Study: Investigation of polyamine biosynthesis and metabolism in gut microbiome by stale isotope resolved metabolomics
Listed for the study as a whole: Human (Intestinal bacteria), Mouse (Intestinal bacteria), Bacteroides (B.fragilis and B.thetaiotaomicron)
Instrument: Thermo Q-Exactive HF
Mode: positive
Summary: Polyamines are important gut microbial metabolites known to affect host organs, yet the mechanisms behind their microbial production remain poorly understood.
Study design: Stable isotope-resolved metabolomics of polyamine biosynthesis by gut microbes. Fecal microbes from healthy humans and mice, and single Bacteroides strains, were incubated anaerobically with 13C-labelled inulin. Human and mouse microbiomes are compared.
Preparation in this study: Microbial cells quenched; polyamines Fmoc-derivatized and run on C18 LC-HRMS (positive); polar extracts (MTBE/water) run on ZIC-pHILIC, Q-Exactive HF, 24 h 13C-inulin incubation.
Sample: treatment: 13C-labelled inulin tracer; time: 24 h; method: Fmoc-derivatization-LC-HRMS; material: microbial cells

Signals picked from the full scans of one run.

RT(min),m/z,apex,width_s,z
1.47,130.1541,6.3e5,8,-
1.48,130.0080,9.7e5,7,-
1.48,130.0499,6.5e5,6,-
1.48,170.0422,5.4e5,7,-
1.49,85.0653,1.0e6,27,-
1.49,215.1024,5.4e5,6,-
1.50,220.1177,1.8e6,6,1
1.50,135.1167,1.4e6,1,-
1.51,80.0500,1.3e6,7,-
1.51,106.9922,5.9e5,64,-
1.51,233.1492,8.8e5,5,-
1.52,100.0760,1.8e6,7,-
1.52,83.0861,8.5e5,9,1
1.52,86.0969,5.9e5,7,-
1.52,130.0651,5.6e5,3,-
1.53,135.1167,1.4e6,6,-
1.53,203.1388,1.2e6,6,1
1.53,121.1013,1.0e6,15,-
1.53,150.0266,9.2e5,53,-
1.53,101.0964,1.6e6,4,-
1.54,102.1280,1.6e6,10,-
1.54,128.9508,1.7e6,3,-
1.55,355.0693,6.3e5,401,-
1.55,189.1232,5.2e5,5,-
1.55,158.0810,6.9e5,7,1
1.56,221.1695,7.1e5,6,2
1.56,199.9866,6.0e5,5,-
1.57,91.0394,2.1e6,3,-
1.57,136.0214,2.0e6,2,-
1.57,128.1434,9.9e5,6,1
1.57,130.1545,6.6e5,8,-
1.58,81.0705,2.2e6,2,-
1.58,128.9508,1.3e6,4,-
1.58,149.0448,6.0e5,3,-
1.59,130.0080,8.6e5,1,-
1.59,97.0652,5.1e5,19,-
1.59,81.0704,2.3e6,2,-
1.60,121.1013,9.3e5,14,-
1.60,130.1541,7.6e5,11,1
1.61,243.1336,5.4e5,6,1
1.62,91.0394,1.9e6,5,-
1.62,80.0501,1.2e6,2,-
1.62,130.1227,1.0e6,6,-
1.62,120.0237,1.0e6,17,-
1.62,261.1441,5.1e5,6,-
1.62,81.0705,2.2e6,3,-
1.62,136.0214,2.0e6,6,-
1.62,101.0964,1.5e6,3,-
1.62,139.1116,1.5e6,4,-
1.62,102.0916,7.9e5,26,-
1.63,83.0861,9.1e5,4,-
1.65,79.0548,2.1e6,9,-
1.66,128.9508,1.3e6,5,1
1.66,130.0080,9.1e5,3,-
1.66,149.0448,5.8e5,4,-
1.68,91.0394,2.0e6,2,-
1.68,101.0964,1.6e6,4,-
1.69,136.0214,2.0e6,2,-
1.69,130.1227,9.0e5,2,-
1.70,346.1968,5.7e5,6,1
1.70,171.0949,5.3e5,6,1
1.71,102.1280,1.6e6,27,-
1.71,130.0080,9.1e5,4,-
1.71,88.1126,8.1e5,8,1
1.71,81.0705,2.5e6,5,-
1.71,91.0394,2.0e6,4,-
1.71,101.0964,1.8e6,2,-
1.71,88.0762,6.1e5,6,-
1.71,113.0963,5.6e5,9,1
1.73,139.1116,1.6e6,4,-
1.73,130.1545,6.4e5,11,-
1.73,149.0447,5.8e5,3,-
1.74,81.0704,2.4e6,6,-
1.74,101.0964,1.7e6,3,-
1.74,128.9508,1.2e6,2,-
1.75,87.0809,8.7e5,7,-
1.75,231.1699,3.2e6,7,1
1.76,229.1543,2.4e6,8,-
1.76,136.0214,2.1e6,6,-
1.76,201.1231,2.1e6,7,-
1.76,120.0237,9.9e5,4,-
1.76,130.1542,7.1e5,8,-
1.76,130.1548,6.1e5,3,-
1.77,80.0500,1.2e6,22,-
1.77,139.1116,1.6e6,7,-
1.78,135.1167,1.5e6,25,-
1.78,229.1179,8.6e5,7,-
1.79,101.0964,1.7e6,4,-
1.79,301.0579,6.6e5,335,-
1.79,250.1158,7.7e5,10,1
1.79,149.0447,6.4e5,5,-
1.80,120.0236,8.8e5,2,-
1.81,211.1074,2.0e6,10,1
1.82,228.1339,2.0e6,10,-
1.82,88.0761,6.1e5,39,-
1.83,81.0704,2.2e6,1,-
1.83,195.1126,1.1e6,7,1
1.84,95.0859,6.5e5,35,-
1.85,81.0704,2.6e6,1,-
1.85,79.0548,2.0e6,8,-
1.85,239.1485,1.1e6,6,1
1.85,87.0809,8.7e5,6,-
1.86,158.9611,1.6e6,130,1
1.86,128.9508,1.6e6,9,-
1.86,130.9663,9.0e5,65,-
1.87,139.1116,1.5e6,2,-
1.87,137.1323,1.0e6,19,-
1.87,136.0214,1.9e6,7,-
1.87,130.1227,9.1e5,5,-
1.87,352.1861,5.4e5,6,1
1.88,91.0394,2.0e6,8,-
1.88,79.0548,2.0e6,2,-
1.88,101.0964,1.7e6,7,-
1.88,215.1387,1.3e6,7,1
1.88,130.0080,1.0e6,11,-
1.88,149.0447,6.0e5,3,-
1.89,130.1541,7.1e5,7,-
1.90,102.0916,7.3e5,19,-
1.90,130.1548,5.9e5,2,1
1.92,120.0237,1.0e6,2,-
1.92,130.1538,6.5e5,4,1
1.93,149.0447,6.8e5,3,-
1.93,81.0704,2.4e6,7,-
1.93,91.0394,2.0e6,3,-
1.93,128.9508,1.2e6,2,-
1.93,83.0861,8.5e5,23,-
1.94,79.0548,2.1e6,4,-
1.94,171.1126,1.0e6,6,1
1.94,137.0596,6.8e5,80,-
1.95,136.0214,2.0e6,1,-
1.95,130.0080,8.9e5,3,-
1.95,149.0447,5.8e5,1,-
1.95,139.1116,1.5e6,6,-
1.96,128.9508,1.2e6,2,-
1.96,130.1227,8.6e5,4,-
1.96,97.0651,5.0e5,4,-
1.97,127.1118,7.6e5,31,-
1.97,130.1544,6.4e5,5,-
1.98,149.0447,6.0e5,2,-
1.99,79.0548,2.0e6,7,-
1.99,128.9508,1.3e6,3,1
1.99,150.0265,9.2e5,29,-
2.00,91.0394,1.8e6,1,-
2.01,136.0214,2.0e6,4,-
2.01,130.1543,6.8e5,5,-
2.02,91.0394,1.9e6,3,-
2.02,139.1116,1.5e6,7,-
2.02,130.0080,9.6e5,3,-
2.02,378.2018,5.4e5,11,1
2.02,101.0964,1.7e6,4,-
2.02,149.0447,5.9e5,2,-
2.03,88.1125,7.0e5,1,1
2.03,97.0651,5.1e5,11,-
2.03,115.0391,1.2e6,4,1
2.03,121.1013,9.6e5,3,-
2.05,225.0426,6.7e5,252,-
2.06,135.1167,1.3e6,2,-
2.06,188.0704,3.2e6,7,1
2.06,114.0916,2.5e6,2,-
2.06,205.0969,1.7e6,7,1
2.06,120.0237,1.1e6,1,-
2.06,208.0458,6.1e5,8,-
2.07,130.0080,9.0e5,4,-
2.07,149.9773,7.0e5,41,-
2.08,115.1119,1.3e6,50,-
2.09,101.0964,1.6e6,1,-
2.09,149.0447,6.0e5,4,-
2.10,130.1549,6.7e5,7,-
2.10,130.1540,7.2e5,13,-
2.11,136.0214,2.0e6,12,-
2.11,120.0237,1.1e6,5,-
2.11,224.0625,9.9e5,268,-
2.11,373.0969,6.3e5,301,-
2.12,87.0809,8.9e5,9,-
2.12,130.1227,8.8e5,15,-
2.13,79.0548,2.2e6,4,-
2.14,101.0964,1.7e6,4,-
2.16,231.1699,1.6e6,7,-
2.17,118.0863,6.4e5,23,-
2.17,149.0447,5.9e5,4,-
2.18,79.0548,2.0e6,4,-
2.18,251.0998,6.3e5,8,1
2.18,139.1116,1.6e6,4,-
2.18,137.1323,9.8e5,2,-
2.19,101.0964,1.6e6,5,-
2.19,183.1126,1.0e6,8,-
2.19,130.0080,9.7e5,7,-
2.21,118.0863,6.6e5,43,-
2.21,102.0916,7.8e5,3,-
2.21,97.0651,5.2e5,27,-
2.22,149.0447,5.6e5,2,-
2.23,121.1012,8.7e5,4,-
2.23,87.0809,8.5e5,4,-
2.23,171.1126,7.1e5,7,-
2.24,130.0080,1.0e6,9,-
2.24,130.1227,8.2e5,8,-
2.24,130.1542,7.0e5,6,-
2.25,101.0964,1.7e6,8,-
2.25,115.1119,1.2e6,27,-
2.25,228.1339,1.1e6,8,1
